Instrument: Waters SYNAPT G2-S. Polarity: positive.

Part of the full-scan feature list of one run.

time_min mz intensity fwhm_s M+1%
10.36 817.622 1.1e4 7 -
10.36 493.494 1.0e4 10 38
10.36 950.791 1.0e4 17 64
10.36 724.637 9.9e3 9 -
10.36 814.673 9.5e3 12 -
10.36 383.327 9.3e3 13 -
10.36 776.668 9.1e3 13 70
10.36 736.637 9.0e3 12 63
10.36 843.639 7.9e3 10 -
10.38 696.642 5.0e4 16 44
10.38 533.524 2.1e4 8 38
10.38 712.637 1.9e4 9 45
10.38 785.597 1.7e4 12 62
10.38 880.750 1.6e4 11 77
10.38 507.508 1.5e4 9 40
10.38 733.568 1.1e4 9 -
10.38 649.608 8.6e3 13 56
10.38 439.374 8.5e3 19 -
10.38 635.591 7.6e3 13 -
10.38 1001.676 7.5e3 12 67
10.38 857.662 7.2e3 9 62
10.39 764.668 3.5e4 12 54
10.39 790.683 2.6e4 11 67
10.39 738.652 2.5e4 11 52
10.39 773.598 2.1e4 11 52
10.39 828.686 1.4e4 8 -
10.39 811.612 1.2e4 12 66
10.39 845.656 1.1e4 12 56
10.39 547.539 8.6e3 10 -
10.39 810.708 8.1e3 4 -
10.39 857.647 7.8e3 9 57
10.39 479.404 7.4e3 12 -
10.41 980.268 1.0e5 12 94
10.41 752.668 4.4e4 11 50
10.41 842.700 2.5e4 10 66
10.41 799.613 2.4e4 12 63
10.41 929.712 2.2e4 13 74
10.41 761.597 2.0e4 9 51
10.41 467.405 2.0e4 15 35
10.41 726.653 1.8e4 10 48
10.41 963.719 1.7e4 12 77
10.41 519.436 1.6e4 14 35
10.41 816.701 1.2e4 13 -
10.41 663.621 1.1e4 15 -
10.41 894.745 1.1e4 12 66
10.41 828.698 9.4e3 14 -
10.41 747.583 9.3e3 8 -
10.41 831.636 8.3e3 14 -
10.41 860.664 7.8e3 16 -
10.41 367.333 7.5e3 21 -
10.43 550.623 1.8e5 18 41
10.43 778.684 5.9e4 11 53
10.43 740.668 4.3e4 12 50
10.43 507.436 3.8e4 14 36
10.43 908.782 2.5e4 12 61
10.43 842.704 2.4e4 13 68
10.43 493.420 2.3e4 13 39
10.43 535.539 1.5e4 11 39
10.43 825.628 1.4e4 12 60
10.43 666.635 1.4e4 17 49
10.43 521.523 1.1e4 11 46
10.44 792.699 1.2e5 12 55
10.44 766.684 9.0e4 11 50
10.44 813.628 4.3e4 13 57
10.44 787.612 3.7e4 13 55
10.44 804.699 3.6e4 12 62
10.44 481.421 3.1e4 15 37
10.44 856.718 2.9e4 11 58
10.44 775.612 2.6e4 13 50
10.44 533.451 2.0e4 14 40
10.44 830.715 1.4e4 11 -
10.44 561.555 1.2e4 11 50
10.44 617.508 9.9e3 14 -
10.44 877.643 7.4e3 14 68
10.44 591.491 7.1e3 14 -
10.46 495.436 7.9e4 15 35
10.46 818.715 6.8e4 13 58
10.46 754.684 5.9e4 12 52
10.46 801.628 4.9e4 15 51
10.46 827.644 4.9e4 15 57
10.46 870.734 4.2e4 13 66
10.46 839.643 2.7e4 14 53
10.46 957.743 1.2e4 15 77
10.46 859.673 1.1e4 11 -
10.49 806.715 1.4e5 13 55
10.49 780.700 1.3e5 13 51
10.49 521.452 9.8e4 16 38
10.49 1054.287 5.8e4 15 104
10.49 896.759 2.7e4 11 64
10.49 844.730 2.7e4 12 57
10.49 853.659 2.3e4 15 57
10.49 936.813 1.5e4 14 65
10.49 917.690 1.3e4 11 46
10.49 441.318 1.1e4 78 -
10.49 891.665 1.0e4 15 58
10.49 677.638 8.4e3 15 -
10.51 535.467 1.2e5 16 38
10.51 509.452 1.2e5 17 34
10.51 768.699 1.0e5 14 50
10.51 815.644 7.0e4 16 55
10.51 832.730 6.4e4 14 59
10.51 547.467 5.8e4 17 39
10.51 789.627 3.9e4 16 52
10.51 884.749 2.5e4 11 62
10.51 858.743 1.9e4 11 59
10.51 549.555 1.0e4 14 47
10.51 865.658 9.3e3 11 69
10.51 920.701 8.6e3 17 -
10.52 820.731 2.1e5 15 53
10.52 794.715 2.0e5 14 50
10.52 841.660 6.6e4 17 58
10.52 561.483 3.7e4 17 41
10.52 867.675 3.0e4 18 64
10.52 573.482 1.3e4 14 -
10.52 852.774 1.2e4 7 -
10.52 563.570 8.8e3 15 -
10.52 754.227 8.2e3 5 -
10.52 599.497 7.8e3 15 -
10.52 799.671 7.7e3 15 55
10.54 549.483 1.8e5 19 39
10.54 782.715 1.2e5 15 52
10.54 846.746 8.9e4 15 62
10.54 829.659 7.3e4 18 52
10.54 898.771 4.6e4 14 67
10.54 872.760 4.1e4 15 65
10.54 858.750 1.6e4 9 -
10.54 1060.276 1.6e4 57 43
10.54 893.690 1.5e4 15 -
10.54 887.703 8.6e3 14 -
10.56 808.731 2.1e5 16 55
10.56 523.467 1.9e5 19 36
10.56 834.746 1.6e5 16 55
10.56 860.762 5.0e4 17 63
10.56 803.643 4.6e4 17 58
10.56 617.143 2.1e4 73 -
10.56 919.700 1.5e4 16 -
10.56 926.797 1.0e4 14 -
10.56 887.781 8.0e3 13 -
10.58 575.498 7.1e4 20 39
10.58 855.675 5.3e4 18 59
10.58 601.513 1.7e4 23 48
10.58 813.687 8.4e3 21 54
10.59 537.483 1.9e5 21 36
10.59 563.498 1.0e5 20 40
10.59 900.791 3.6e4 19 60
10.59 1128.305 3.1e4 18 106
10.59 369.349 2.9e4 29 -
10.59 894.694 8.6e3 15 -
10.59 931.844 7.5e3 34 -
10.59 964.845 7.1e3 14 61
10.61 822.746 2.3e5 18 52
10.61 848.762 1.6e5 19 56
10.61 796.730 1.5e5 17 52
10.61 843.675 8.2e4 20 53
10.61 817.658 5.7e4 20 51
10.61 589.514 1.9e4 21 43
10.61 881.691 1.8e4 17 61
10.63 551.498 2.0e5 25 36
10.63 874.777 7.1e4 19 60
10.63 869.691 5.6e4 22 66
10.63 895.706 2.7e4 20 57
10.63 886.777 1.4e4 17 -
10.63 912.784 9.1e3 13 -
10.63 827.702 8.9e3 19 61
10.63 618.147 7.8e3 76 -
10.64 836.761 1.5e5 19 51
10.64 810.746 1.4e5 20 51
10.64 577.514 1.1e5 25 39
10.64 862.777 7.6e4 20 60
10.64 857.690 5.9e4 21 55
10.64 831.674 5.3e4 22 52
10.64 603.529 4.0e4 26 43
10.64 591.529 2.6e4 25 -
10.64 888.793 2.3e4 23 65
10.64 921.720 1.3e4 19 62
10.64 930.838 1.2e4 35 -
10.64 906.832 1.0e4 7 56
10.64 909.720 8.4e3 23 61
10.64 713.209 7.1e3 45 -
10.66 370.352 8.5e3 31 -
10.70 824.760 1.2e5 23 49
10.70 876.792 8.1e4 23 56
10.70 565.513 7.7e4 29 41
10.70 883.706 3.1e4 22 67
10.70 592.533 1.2e4 24 -
10.71 850.776 1.2e5 23 52
10.71 871.706 5.2e4 24 55
10.71 902.808 4.5e4 23 62
10.71 923.737 1.9e4 22 58
10.71 874.713 7.4e3 10 -
10.71 958.870 7.4e3 35 55
10.73 845.689 5.4e4 24 50
10.73 864.791 5.0e4 25 54
10.73 890.807 2.4e4 24 52
10.75 897.721 3.4e4 24 -
10.75 859.703 3.2e4 27 -
10.75 605.543 2.0e4 35 41
10.76 838.775 6.1e4 25 48
10.76 579.528 4.6e4 37 37
10.76 904.822 2.7e4 34 -
10.78 878.806 3.8e4 31 50
10.78 593.544 1.2e4 28 -
10.78 911.735 1.1e4 27 -
10.80 852.790 4.1e4 28 45
10.80 873.718 2.5e4 32 -
10.80 885.720 2.4e4 26 -
10.80 898.725 2.1e4 23 -
10.80 860.708 1.6e4 24 43
10.80 916.823 7.3e3 24 -
10.83 905.826 1.5e4 32 -
10.84 866.804 1.7e4 33 -
10.84 892.822 1.5e4 32 53
10.84 925.749 1.2e4 27 -
10.86 906.838 1.7e4 44 -
10.86 886.723 1.3e4 22 -
10.88 899.734 2.0e4 27 -
10.88 887.745 7.3e3 10 -
10.90 874.723 1.2e4 20 -
10.90 867.810 8.4e3 30 35
10.90 926.757 7.5e3 23 -
10.91 932.854 1.4e4 45 59
10.91 887.732 1.2e4 32 -
10.95 918.838 9.6e3 25 -
10.96 907.843 1.1e4 40 -
10.98 913.749 8.9e3 27 -
11.00 338.339 1.2e4 92 -
11.00 900.737 1.0e4 24 -
11.02 880.822 1.4e4 40 -
11.03 927.768 9.1e3 37 61
11.08 934.869 1.3e4 53 -
11.08 901.752 1.1e4 35 -
11.08 894.837 8.4e3 37 54
11.12 881.826 7.3e3 37 -
11.14 920.855 9.8e3 41 61
11.18 960.885 7.1e3 62 -
11.23 935.876 7.6e3 31 -
11.25 908.853 9.0e3 49 -
11.25 663.623 7.3e3 41 -
11.27 538.159 9.5e3 59 -
11.27 941.785 7.5e3 30 61
11.35 929.782 7.1e3 47 -
11.40 955.799 7.5e3 36 -
